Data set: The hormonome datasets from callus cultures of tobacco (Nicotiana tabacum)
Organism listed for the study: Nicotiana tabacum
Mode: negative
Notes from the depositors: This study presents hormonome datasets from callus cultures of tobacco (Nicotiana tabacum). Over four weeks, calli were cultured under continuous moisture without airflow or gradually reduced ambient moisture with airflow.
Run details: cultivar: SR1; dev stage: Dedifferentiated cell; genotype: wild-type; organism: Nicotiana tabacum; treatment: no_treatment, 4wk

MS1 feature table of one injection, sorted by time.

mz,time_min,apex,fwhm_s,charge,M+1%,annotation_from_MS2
291.045,6.06,1.7e3,3,-,-,
289.036,6.08,1.2e3,2,-,-,
291.135,6.08,3.8e4,5,-,-,
289.051,6.12,5.3e3,4,-,-,
289.112,6.13,2.7e3,11,-,-,
291.182,6.15,2.1e5,4,-,-,
289.036,6.15,1.4e3,3,-,-,
289.103,6.19,6.5e3,4,-,-,
289.036,6.20,1.4e3,4,-,-,
291.008,6.21,1.4e3,4,-,-,
289.062,6.21,1.5e3,2,-,-,
291.036,6.23,1.6e3,4,-,-,
291.072,6.24,3.8e3,6,-,-,
289.075,6.29,2.3e4,9,-,-,
289.156,6.32,1.0e4,9,-,-,
289.112,6.36,3.8e3,7,-,-,
291.145,6.36,5.5e4,10,-,-,
291.054,6.37,1.2e4,8,-,-,
289.036,6.38,2.1e3,4,-,-,
291.197,6.39,2.3e3,9,-,-,
291.160,6.41,2.4e3,9,-,-,
291.181,6.42,1.1e4,7,-,-,
289.157,6.42,1.2e4,5,-,-,
289.179,6.42,2.6e3,3,-,-,
289.061,6.45,1.9e4,4,-,-,
291.091,6.46,1.9e5,6,-,-,
289.120,6.51,1.1e5,9,-,-,
289.166,6.54,1.0e6,9,-,-,
289.130,6.54,2.9e5,5,-,-,
291.171,6.54,2.6e4,3,-,-,
291.135,6.58,2.8e7,4,-,-,
289.051,6.59,2.2e5,6,-,-,
291.196,6.70,1.5e3,5,-,-,
289.130,6.70,4.5e5,10,-,-,
289.116,6.73,1.3e3,2,-,-,
291.099,6.74,3.9e4,7,-,-,
291.182,6.76,2.5e4,4,-,-,
291.072,6.78,4.3e3,10,-,-,
289.112,6.78,4.7e3,9,-,-,
291.161,6.79,1.9e3,9,-,-,
291.196,6.80,1.7e3,2,-,-,
291.124,6.81,1.4e3,4,-,-,
291.160,6.86,2.4e3,5,-,-,
291.096,6.88,6.1e5,5,-,-,
291.067,6.88,8.7e4,5,-,-,
289.002,6.89,1.5e4,5,-,-,
289.049,6.89,2.3e3,3,-,-,
289.075,6.90,1.7e4,5,-,-,
289.156,6.91,4.0e3,2,-,-,
291.109,6.93,4.4e4,6,-,-,
289.104,6.94,5.6e3,5,-,-,
289.049,6.99,2.4e3,9,-,-,
291.181,7.01,9.4e4,7,-,-,
289.112,7.03,2.8e3,10,-,-,
289.075,7.06,2.7e4,6,-,-,
291.072,7.07,3.0e3,4,-,-,
290.988,7.07,1.7e3,4,-,-,
291.135,7.10,3.5e5,7,-,-,
289.093,7.12,3.4e4,10,-,-,
289.083,7.13,2.3e4,8,-,-,
291.145,7.14,1.5e5,5,-,-,
291.099,7.15,5.1e4,5,-,-,
291.091,7.17,1.9e5,6,-,-,
289.166,7.18,3.5e5,9,-,-,
291.160,7.21,2.1e3,9,-,-,
289.049,7.21,2.4e3,11,-,-,
289.012,7.22,9.2e3,10,-,-,
291.009,7.23,2.8e3,4,-,-,
289.062,7.24,2.1e4,29,-,-,
289.036,7.30,1.4e3,2,-,-,
291.008,7.32,1.6e3,3,-,-,
289.103,7.32,7.0e3,5,-,-,
289.083,7.35,2.4e4,4,-,-,
291.128,7.35,2.0e4,16,-,-,
289.120,7.37,1.1e5,4,-,-,
289.093,7.40,9.9e4,5,-,-,
291.051,7.41,6.0e3,9,-,-,
289.036,7.44,2.6e3,5,-,-,
289.166,7.48,4.8e5,5,-,-,
289.130,7.49,4.1e5,4,-,-,
291.091,7.49,2.0e5,3,-,-,
137.052,7.52,9.0e3,4,-,-,
137.036,7.52,2.7e3,2,-,-,
137.049,7.53,1.0e4,4,-,-,
137.061,7.53,4.2e3,2,-,-,
140.986,7.54,3.9e4,3,-,-,
141.050,7.54,5.4e3,2,-,-,
141.056,7.55,2.8e4,9,-,-,
141.017,7.56,3.8e4,11,-,-,
141.092,7.56,1.2e4,7,-,-,
137.036,7.57,2.7e3,4,-,-,
137.004,7.58,2.8e3,9,-,-,
140.986,7.58,3.6e4,5,-,-,
137.020,7.66,2.4e4,5,-,-,
140.994,7.68,8.0e2,4,-,-,
141.002,7.69,4.7e2,3,-,-,
137.044,7.72,1.3e3,6,-,-,
136.999,7.74,1.2e3,15,-,-,
141.050,7.77,1.5e4,8,-,-,
137.097,7.77,1.1e3,8,-,-,
137.036,7.78,2.6e3,3,-,-,
137.036,7.82,2.5e3,6,-,-,
140.986,7.83,3.5e4,10,-,-,
136.991,7.85,1.8e3,4,-,-,
137.004,7.86,1.7e3,8,-,-,
137.029,7.86,1.4e3,8,-,-,
141.092,7.87,1.4e4,9,-,-,
140.986,7.89,3.7e4,2,-,-,
137.061,7.89,2.1e4,7,-,-,
140.986,7.91,3.4e4,2,-,-,
137.097,7.94,5.7e2,4,-,-,
140.986,7.94,3.6e4,2,-,-,
136.974,7.95,1.5e3,4,-,-,
140.986,7.97,3.1e4,6,-,-,
141.050,8.02,9.0e5,7,-,-,
141.067,8.06,1.2e3,4,-,-,
141.061,8.08,7.1e2,3,-,-,
140.995,8.08,6.1e2,3,-,-,
137.018,8.08,1.0e4,6,-,-,
137.029,8.08,8.4e3,8,-,-,
137.017,8.08,2.9e3,6,-,-,
137.014,8.08,2.1e3,7,-,-,
140.983,8.09,1.1e3,5,-,-,
137.024,8.11,1.6e6,8,-,-,
137.007,8.13,2.4e3,3,-,-,
140.986,8.16,3.0e4,7,-,-,
137.004,8.17,2.7e3,6,-,-,
141.092,8.17,1.1e4,18,-,-,
137.036,8.18,3.1e3,3,-,-,
137.097,8.18,1.8e3,3,-,-,
140.986,8.19,3.7e4,2,-,-,
137.030,8.20,3.8e3,5,-,-,
137.036,8.22,2.7e3,5,-,-,
140.986,8.23,4.3e4,3,-,-,
137.061,8.23,4.9e3,8,-,-,
136.999,8.26,1.2e3,18,-,-,
137.097,8.27,5.3e3,6,-,-,
141.031,8.27,3.9e3,8,-,-,
141.050,8.28,2.0e4,9,-,-,
137.036,8.31,2.8e3,8,-,-,
141.056,8.33,1.5e4,10,-,-,
140.986,8.36,3.1e4,5,-,-,
141.056,8.38,1.9e4,3,-,-,
137.019,8.39,1.2e3,4,-,-,
137.030,8.39,1.0e3,2,-,-,
140.986,8.39,3.8e4,2,-,-,
137.044,8.43,8.4e2,3,-,-,
140.986,8.44,3.7e4,2,-,-,
137.036,8.48,2.7e3,14,-,-,
137.049,8.48,2.6e3,5,-,-,
137.052,8.48,2.3e3,5,-,-,
140.986,8.49,3.4e4,2,-,-,
141.056,8.50,9.0e3,5,-,-,
137.097,8.55,2.6e3,5,-,-,
137.061,8.58,2.7e3,19,-,-,
137.044,8.60,1.5e3,9,-,-,
140.986,8.61,4.2e4,9,-,-,
137.030,8.61,8.3e2,3,-,-,
141.092,8.62,1.7e4,7,-,-,
137.018,8.63,7.9e2,3,-,-,
137.004,8.64,1.6e3,8,-,-,
141.031,8.64,4.1e3,16,-,-,
137.036,8.66,2.8e3,3,-,-,
141.056,8.67,1.1e4,4,-,-,
137.019,8.68,9.1e2,2,-,-,
140.986,8.68,2.8e4,2,-,-,
137.061,8.68,2.5e3,4,-,-,
136.991,8.69,2.1e3,23,-,-,
347.055,8.72,2.0e3,5,-,-,
349.025,8.73,6.6e4,3,-,-,
349.114,8.74,3.2e4,5,-,-,
347.089,8.75,3.6e5,5,-,-,
347.147,8.77,1.2e4,7,-,-,
349.187,8.82,4.2e5,5,-,-,
349.014,8.86,2.0e4,5,-,-,
349.151,8.89,4.8e5,7,-,-,
347.172,8.89,1.0e6,7,-,-,
347.039,8.95,1.5e3,3,-,-,
349.105,8.98,5.5e4,9,-,-,
347.125,8.98,1.4e5,5,-,-,
347.101,9.01,1.1e5,4,-,-,
347.190,9.04,1.7e4,5,-,-,
349.186,9.04,3.3e5,6,-,-,
349.163,9.05,2.3e6,5,-,-,
347.162,9.07,5.7e4,10,-,-,
347.135,9.14,7.7e4,10,-,-,
349.223,9.17,2.9e3,4,-,-,
347.116,9.17,4.6e4,5,-,-,
347.089,9.20,5.4e4,17,-,-,
349.094,9.21,3.7e6,5,-,-,
349.177,9.30,1.2e4,8,-,-,
347.172,9.31,4.4e5,6,-,-,
349.162,9.37,3.6e3,8,-,-,
347.162,9.39,2.0e4,11,-,-,
349.131,9.41,1.5e5,5,-,-,
347.126,9.41,5.2e6,5,-,-,
349.069,9.45,1.7e3,4,-,-,
347.115,9.49,2.5e5,3,-,-,
349.056,9.49,5.1e3,5,-,-,
346.995,9.50,8.8e4,48,-,-,
179.056,9.53,6.0e3,8,-,-,
179.046,9.53,1.6e3,10,-,-,
179.083,9.55,1.3e3,5,-,-,
179.108,9.56,1.9e3,6,-,-,
179.088,9.64,2.8e4,7,-,-,
179.108,9.68,2.0e3,9,-,-,
179.119,9.72,1.3e4,5,-,-,
179.056,9.72,5.9e3,14,-,-,
178.994,9.73,3.6e3,47,-,-,
179.083,9.76,7.9e2,5,-,-,
174.085,9.84,8.9e4,7,-,-,
174.122,9.88,4.2e3,5,-,-,
179.014,9.92,4.5e4,15,-,-,
174.056,9.96,8.5e3,22,-,-,
178.978,9.98,3.6e4,46,-,-,
179.056,10.04,7.9e3,52,-,-,
179.035,10.08,2.1e5,9,-,-,
174.122,10.09,7.7e2,2,-,-,
179.048,10.11,7.6e4,7,-,-,
179.083,10.21,1.5e3,7,-,-,
179.002,10.22,6.8e3,6,-,-,
179.010,10.24,8.7e3,39,-,-,
174.093,10.27,1.1e3,2,-,-,
174.097,10.28,2.4e3,9,-,-,
179.119,10.29,1.1e4,5,-,-,
173.987,10.38,4.4e3,6,-,-,
174.122,10.39,6.4e3,7,-,-,
179.002,10.41,1.3e3,7,-,-,
179.072,10.44,4.2e4,8,-,-,
179.060,10.47,3.0e3,6,-,-,
174.028,10.55,1.8e3,7,-,-,
179.079,10.56,1.9e3,3,-,-,
179.088,10.60,3.9e5,8,-,-,
174.085,10.64,4.5e4,8,-,-,
174.122,10.69,1.5e3,8,-,-,
179.119,10.71,9.0e2,4,-,-,
174.056,10.72,2.0e4,7,-,-,C10H8NO2-
179.108,10.79,2.9e3,7,-,-,
174.110,11.00,1.7e3,7,-,-,
174.056,11.06,1.4e4,19,-,-,C10H8NO2-
174.020,11.09,4.1e3,15,-,-,
174.028,11.09,6.6e2,2,-,-,
179.082,11.10,6.1e2,2,-,-,
174.085,11.12,2.5e4,8,-,-,
179.060,11.12,1.8e3,7,-,-,
174.077,11.16,8.1e3,6,-,-,
178.978,11.17,2.6e4,24,-,-,
179.014,11.17,1.7e4,24,-,-,
179.071,11.22,4.2e5,8,-,-,
179.082,11.27,1.2e3,4,-,-,
174.041,11.29,2.3e3,22,-,-,
174.122,11.32,1.7e4,11,-,-,
179.026,11.35,3.4e3,3,-,-,
179.035,11.39,7.4e5,7,-,-,
174.077,11.41,1.0e3,4,-,-,
179.108,11.44,3.0e3,7,-,-,
179.083,11.47,4.7e2,3,-,-,
269.077,11.53,9.5e4,3,-,-,
263.041,11.54,1.5e3,2,-,-,
263.129,11.56,4.6e3,16,-,-,
269.103,11.57,6.1e4,7,-,-,
263.069,11.58,1.4e3,2,-,-,
269.140,11.61,1.6e5,11,-,-,
263.056,11.62,2.3e4,8,-,-,
263.104,11.69,6.0e3,10,-,-,
263.092,11.70,2.5e4,15,-,-,
269.049,11.71,4.9e3,5,-,-,
269.088,11.72,5.4e3,16,-,-,
263.069,11.75,2.6e3,10,-,-,
269.123,11.77,1.3e3,3,-,-,
263.041,11.77,2.2e3,3,-,-,
263.140,11.77,1.8e3,4,-,-,
269.059,11.80,1.6e3,3,-,-,
269.077,11.81,2.8e3,6,-,-,
269.151,11.82,4.0e3,5,-,-,
263.035,11.84,3.8e3,18,-,-,
269.249,11.91,1.5e3,2,-,-,
269.006,11.92,9.2e2,2,-,-,
269.059,11.93,1.0e3,2,-,-,
269.139,11.96,2.4e5,9,-,-,
263.112,12.00,4.9e3,9,-,-,
269.077,12.03,8.8e4,5,-,-,
263.150,12.06,2.3e4,6,-,-,
269.166,12.07,5.9e3,5,-,-,
269.006,12.10,1.5e3,2,-,-,
269.094,12.13,1.1e4,5,-,-,
263.129,12.14,1.2e5,6,-,-,
269.116,12.15,3.0e3,5,-,-,
269.249,12.15,1.3e3,3,-,-,
269.006,12.17,8.2e2,2,-,-,
269.103,12.19,2.2e5,9,-,-,
263.093,12.20,2.9e4,15,-,-,
263.076,12.22,6.3e4,7,-,-,
269.088,12.27,5.8e3,12,-,-,
269.176,12.28,1.7e4,6,-,-,
269.124,12.28,3.4e3,8,-,-,
263.150,12.34,9.2e5,5,-,-,
269.139,12.36,2.4e5,11,-,-,
269.093,12.39,2.5e4,5,-,-,
269.046,12.42,4.6e3,6,-,-,
269.159,12.43,8.5e3,5,-,-,
263.035,12.43,2.6e3,5,-,-,
262.976,12.45,2.9e3,15,-,-,
263.104,12.46,1.4e4,6,-,-,
269.151,12.48,5.3e3,5,-,-,
269.067,12.49,2.6e3,14,-,-,
263.165,12.50,1.7e3,3,-,-,
263.140,12.50,1.6e3,8,-,-,
263.069,12.51,1.8e3,10,-,-,
269.059,12.52,1.8e3,3,-,-,
263.041,12.55,2.2e3,18,-,-,
269.115,12.57,1.7e3,4,-,-,
269.159,12.60,1.9e3,3,-,-,
263.093,12.60,4.3e4,7,-,-,
263.077,12.64,5.2e4,7,-,-,
269.078,12.66,2.6e3,5,-,-,
263.069,12.68,4.0e3,6,-,-,
269.059,12.69,2.5e3,6,-,-,
269.249,12.70,1.3e3,6,-,-,
263.035,12.74,9.7e2,2,-,-,
269.103,12.74,5.9e4,7,-,-,
263.083,12.78,3.3e3,4,-,-,
263.035,12.78,1.6e3,4,-,-,
262.976,12.81,1.8e3,9,-,-,
269.067,12.83,2.4e3,7,-,-,
263.069,12.84,1.3e3,2,-,-,
263.129,12.88,3.9e4,4,-,-,
269.176,12.91,1.8e4,11,-,-,
263.077,12.93,4.2e4,6,-,-,
269.130,12.96,6.7e4,4,-,-,
263.165,12.98,1.7e4,4,-,-,
269.077,12.99,1.4e3,3,-,-,
269.140,13.01,2.1e5,7,-,-,
269.166,13.07,1.1e6,5,-,-,
263.069,13.07,1.9e3,10,-,-,
263.114,13.09,6.6e3,2,-,-,
269.175,13.11,2.3e4,6,-,-,
263.129,13.12,1.0e6,5,-,-,
269.119,13.13,4.4e3,4,-,-,
269.025,13.14,3.2e3,9,-,-,
269.067,13.14,1.8e3,4,-,-,
263.041,13.14,3.9e3,11,-,-,
263.025,13.19,2.5e3,4,-,-,
263.105,13.22,6.1e3,10,-,-,
263.035,13.24,3.9e3,5,-,-,
263.165,13.24,2.1e3,7,-,-,
269.067,13.27,2.1e3,4,-,-,
262.976,13.27,1.4e3,3,-,-,
268.999,13.30,4.1e4,6,-,-,
263.069,13.31,1.2e3,4,-,-,
269.103,13.31,3.5e4,8,-,-,
269.249,13.37,8.5e2,2,-,-,
269.159,13.39,8.5e3,6,-,-,
269.115,13.40,7.8e3,10,-,-,
269.176,13.41,2.7e4,6,-,-,
263.069,13.44,1.8e3,3,-,-,
269.006,13.49,1.6e3,2,-,-,
263.140,13.50,9.7e2,4,-,-,
269.067,13.50,2.1e3,11,-,-,
263.035,13.51,1.3e3,3,-,-,
268.999,13.53,2.0e4,6,-,-,
269.151,13.56,2.0e3,3,-,-,
269.082,13.57,3.4e3,12,-,-,
269.122,13.62,1.2e3,2,-,-,
263.105,13.67,6.1e3,8,-,-,
263.035,13.67,1.5e3,3,-,-,
263.069,13.69,2.7e3,7,-,-,
269.115,13.69,1.0e4,11,-,-,
269.122,13.69,1.3e3,4,-,-,
262.988,13.71,9.8e3,6,-,-,
263.077,13.74,7.1e4,5,-,-,
268.998,13.74,2.2e3,3,-,-,
263.096,13.77,5.5e4,5,-,-,
269.249,13.77,1.6e3,5,-,-,
269.006,13.77,1.5e3,5,-,-,
269.067,13.80,1.6e3,9,-,-,
263.041,13.84,2.3e3,24,-,-,
263.140,13.87,1.6e3,16,-,-,
269.082,13.87,1.9e4,5,-,-,
269.046,13.92,1.8e3,5,-,-,
262.935,13.96,1.1e3,4,-,-,
263.150,13.98,1.6e4,6,-,-,
269.140,13.98,9.8e5,6,-,-,
263.095,13.98,2.5e4,5,-,-,
263.106,14.01,5.9e3,6,-,-,
269.067,14.02,1.8e3,3,-,-,
263.035,14.02,1.6e3,4,-,-,
268.999,14.07,9.0e3,8,-,-,
269.082,14.12,2.2e3,8,-,-,
269.067,14.12,1.7e3,4,-,-,
269.124,14.14,1.5e3,3,-,-,
263.035,14.16,1.4e3,4,-,-,
263.086,14.16,1.4e3,5,-,-,
269.067,14.22,1.8e3,11,-,-,
269.249,14.25,1.2e3,2,-,-,
269.059,14.25,8.3e2,2,-,-,
269.176,14.28,8.9e4,8,-,-,
263.041,14.33,2.4e3,16,-,-,
269.082,14.36,1.2e3,4,-,-,
263.083,14.41,2.2e3,5,-,-,
